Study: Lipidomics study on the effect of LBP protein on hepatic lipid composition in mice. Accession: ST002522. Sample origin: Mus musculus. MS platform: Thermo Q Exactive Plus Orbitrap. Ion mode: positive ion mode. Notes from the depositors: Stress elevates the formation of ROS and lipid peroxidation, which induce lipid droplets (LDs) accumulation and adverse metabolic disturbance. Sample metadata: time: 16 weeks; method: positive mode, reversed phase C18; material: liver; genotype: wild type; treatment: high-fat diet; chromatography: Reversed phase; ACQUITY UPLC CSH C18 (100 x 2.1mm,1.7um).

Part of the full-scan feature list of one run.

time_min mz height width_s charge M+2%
18.29 202.1082 8.9e4 38 - -
18.29 385.2961 8.2e4 12 - -
18.29 325.2022 8.0e4 19 - -
18.29 239.1289 7.8e4 27 - -
18.32 992.9616 8.6e5 5 1 -
18.32 223.2065 8.1e4 26 - -
18.34 369.3529 1.2e5 8 - -
18.34 228.1968 1.1e5 24 - -
18.34 1717.5284 9.4e4 9 - -
18.34 233.1545 7.5e4 16 - -
18.36 650.7205 2.4e5 5 - -
18.36 1663.4868 1.3e5 146 - -
18.36 220.0402 9.8e4 38 - -
18.36 300.2181 8.4e4 18 - -
18.36 323.2227 7.0e4 22 - -
18.38 399.3485 7.7e4 16 - -
18.41 1066.9577 4.1e5 11 - -
18.41 221.1182 1.1e5 31 - -
18.41 953.9260 9.2e4 20 - -
18.41 257.2121 8.5e4 12 - -
18.43 956.8534 2.1e5 133 - -
18.43 811.7618 1.2e5 73 - -
18.43 251.1651 1.0e5 25 - -
18.43 870.7622 9.2e4 7 - -
18.43 259.1551 8.9e4 34 - -
18.43 698.2586 8.2e4 19 - -
18.45 383.3180 1.3e5 128 - -
18.45 1048.0151 1.1e5 5 - -
18.45 205.1232 9.0e4 11 - -
18.45 250.9889 8.7e4 19 - -
18.45 642.6076 8.6e4 10 - -
18.47 852.7266 1.6e5 26 - -
18.47 916.7213 1.4e5 36 - -
18.47 341.2699 1.2e5 62 - -
18.47 257.2679 1.1e5 34 - -
18.47 979.6253 8.8e4 31 - -
18.50 301.5440 2.7e5 36 - -
18.50 1690.5121 2.3e5 164 - -
18.50 427.3802 1.2e5 66 - -
18.50 219.9590 8.4e4 46 - -
18.50 470.4088 7.3e4 23 - -
18.50 588.4771 7.0e4 7 - -
18.52 419.3174 4.2e5 176 - -
18.52 221.1913 1.3e5 165 - -
18.52 245.1757 8.2e4 22 - -
18.54 245.2275 2.3e5 169 - -
18.54 1749.5932 1.1e5 62 - -
18.54 271.1552 8.7e4 17 - -
18.54 439.2148 7.8e4 11 - -
18.57 1665.5021 2.7e5 148 - -
18.57 1686.5639 1.3e5 75 - -
18.57 766.5843 1.2e5 129 - -
18.57 1695.5371 9.4e4 11 - -
18.57 233.2275 9.0e4 58 - -
18.57 265.1445 8.7e4 24 - -
18.59 612.5595 3.3e5 176 - -
18.59 235.1703 2.4e5 165 - -
18.59 298.2752 1.1e5 19 - -
18.59 967.9397 9.7e4 24 - -
18.59 374.2914 8.7e4 19 - -
18.59 644.4983 8.4e4 8 - -
18.59 614.1845 7.1e4 15 - -
18.61 892.8372 4.9e5 158 - -
18.61 239.2259 3.4e5 145 - -
18.61 314.2787 2.4e5 169 - -
18.61 206.1902 2.4e5 158 - -
18.61 587.5468 1.7e5 59 - -
18.61 1713.5884 1.6e5 58 - -
18.61 440.4119 1.3e5 9 - -
18.61 1716.6164 1.2e5 22 - -
18.61 256.2363 1.2e5 90 - -
18.61 854.8606 9.0e4 12 - -
18.61 862.7890 8.9e4 8 - -
18.61 223.1338 8.8e4 15 - -
18.61 467.3751 8.6e4 14 - -
18.61 397.2966 8.2e4 47 - -
18.61 420.9905 8.2e4 17 - -
18.63 902.8194 8.1e5 5 1 -
18.63 872.7760 4.5e5 9 1 -
18.63 900.8047 4.4e5 8 - -
18.63 846.7580 2.9e5 5 1 -
18.63 242.1217 2.2e5 169 - -
18.63 898.7892 2.1e5 13 - -
18.63 824.6821 1.5e5 16 - -
18.63 420.3208 1.4e5 161 - -
18.63 331.0035 1.0e5 73 - -
18.63 227.2138 7.8e4 27 - -
18.65 827.7835 7.7e5 154 - -
18.65 256.2646 4.2e5 165 - -
18.65 463.1493 1.9e5 171 - -
18.65 878.9203 1.3e5 48 - -
18.65 255.1601 1.2e5 74 - -
18.65 251.2380 1.1e5 23 - -
18.65 638.5750 1.1e5 39 - -
18.65 226.1811 7.6e4 11 - -
18.68 213.2043 2.2e5 158 - -
18.68 239.2016 1.6e5 155 - -
18.68 853.9044 1.5e5 139 - -
18.68 329.2700 1.3e5 146 - -
18.68 489.4002 8.2e4 34 - -
18.68 230.1027 6.9e4 9 - -
18.70 822.7583 8.5e5 172 1 -
18.70 230.2488 1.5e5 69 - -
18.70 225.1131 1.2e5 35 - -
18.70 565.9139 1.2e5 12 - -
18.70 610.5441 1.0e5 89 - -
18.70 213.7000 8.6e4 137 - -
18.70 820.7425 7.4e4 27 - -
18.70 297.1708 7.1e4 9 - -
18.72 492.4072 2.3e5 162 - -
18.72 688.5948 1.3e5 91 - -
18.72 483.4107 1.3e5 35 - -
18.72 588.4765 9.2e4 11 - -
18.72 381.2185 9.1e4 15 - -
18.72 294.2158 8.9e4 11 - -
18.74 1666.5058 2.0e5 75 - -
18.74 843.7448 1.8e5 56 - -
18.74 503.4162 1.4e5 66 - -
18.74 1636.4675 1.4e5 32 1 -
18.74 207.1753 1.2e5 156 - -
18.74 606.5568 9.9e4 55 - -
18.74 223.2065 9.8e4 8 - -
18.74 644.4982 9.1e4 48 - -
18.74 243.1966 7.9e4 17 - -
18.76 798.7492 3.1e5 143 - -
18.76 339.3466 1.9e5 154 - -
18.76 213.4551 1.4e5 158 - -
18.76 625.2406 1.4e5 126 - -
18.76 399.3273 1.1e5 30 - -
18.76 205.1596 9.9e4 137 - -
18.76 239.1287 8.5e4 15 - -
18.79 227.2016 2.2e5 169 - -
18.79 578.5251 2.2e5 156 - -
18.79 584.4760 1.4e5 85 - -
18.79 516.4285 1.2e5 134 - -
18.79 228.1970 1.1e5 46 - -
18.81 1691.5173 2.5e5 106 - -
18.81 219.2117 1.8e5 165 - -
18.81 600.5230 1.0e5 15 - -
18.81 227.1653 8.9e4 32 - -
18.81 209.1911 8.5e4 14 - -
18.81 327.0795 8.4e4 13 - -
18.83 664.4612 2.3e5 121 - -
18.83 957.8571 1.4e5 115 - -
18.83 828.7870 1.4e5 130 - -
18.83 371.2806 9.2e4 39 - -
18.83 300.2030 7.5e4 16 - -
18.83 1667.5082 6.7e4 11 - -
18.85 624.2397 2.8e5 89 - -
18.85 219.1754 2.1e5 168 - -
18.85 1659.5428 1.5e5 93 - -
18.85 356.2896 1.1e5 74 - -
18.85 301.1421 9.6e4 13 - -
18.85 214.4371 8.0e4 162 - -
18.88 294.1499 1.7e5 158 - -
18.88 307.1915 1.4e5 142 - -
18.88 228.2695 8.5e4 34 - -
18.90 1688.5796 1.6e5 67 1 -
18.90 878.7209 1.5e5 14 - -
18.90 1714.5946 1.4e5 87 - -
18.90 275.2786 1.2e5 67 - -
18.90 470.4090 1.0e5 20 - -
18.90 237.1496 9.9e4 19 - -
18.90 223.1340 9.4e4 8 - -
18.92 1664.4976 2.5e5 153 - -
18.92 698.2591 1.4e5 86 - -
18.92 837.7745 1.2e5 146 - -
18.92 325.2022 9.1e4 28 - -
18.92 323.2233 8.1e4 16 - -
18.92 381.2185 8.1e4 5 - -
18.95 265.2537 2.2e5 164 - -
18.95 614.4876 1.9e5 96 - -
18.95 504.3918 1.4e5 96 - -
18.95 283.1764 1.4e5 46 - -
18.95 918.8508 1.3e5 55 - -
18.95 255.1966 1.0e5 18 - -
18.95 446.1226 9.5e4 55 - -
18.95 1033.6732 9.4e4 14 - -
18.95 847.7610 8.6e4 26 - -
18.95 255.1238 7.9e4 15 - -
18.95 271.1551 7.8e4 16 - -
18.97 331.1618 5.6e5 149 - -
18.97 317.1461 5.3e5 143 - -
18.97 1687.5729 2.2e5 93 - -
18.97 303.1305 2.1e5 135 - -
18.97 854.7348 1.5e5 82 - -
18.97 1660.5475 1.4e5 53 - -
18.97 967.9411 1.4e5 82 - -
18.97 1716.6149 1.4e5 16 - -
18.97 600.4717 1.4e5 43 - -
18.97 369.3532 9.9e4 28 - -
18.97 718.5232 9.3e4 31 - -
18.97 219.9592 9.1e4 96 - -
18.97 903.7722 8.1e4 5 - -
18.97 385.2966 7.6e4 18 - -
18.99 868.8290 2.8e5 114 - -
18.99 856.8163 2.7e5 128 - -
18.99 852.7085 2.6e5 154 - -
18.99 468.3920 2.4e5 34 - -
18.99 213.4486 2.3e5 158 - -
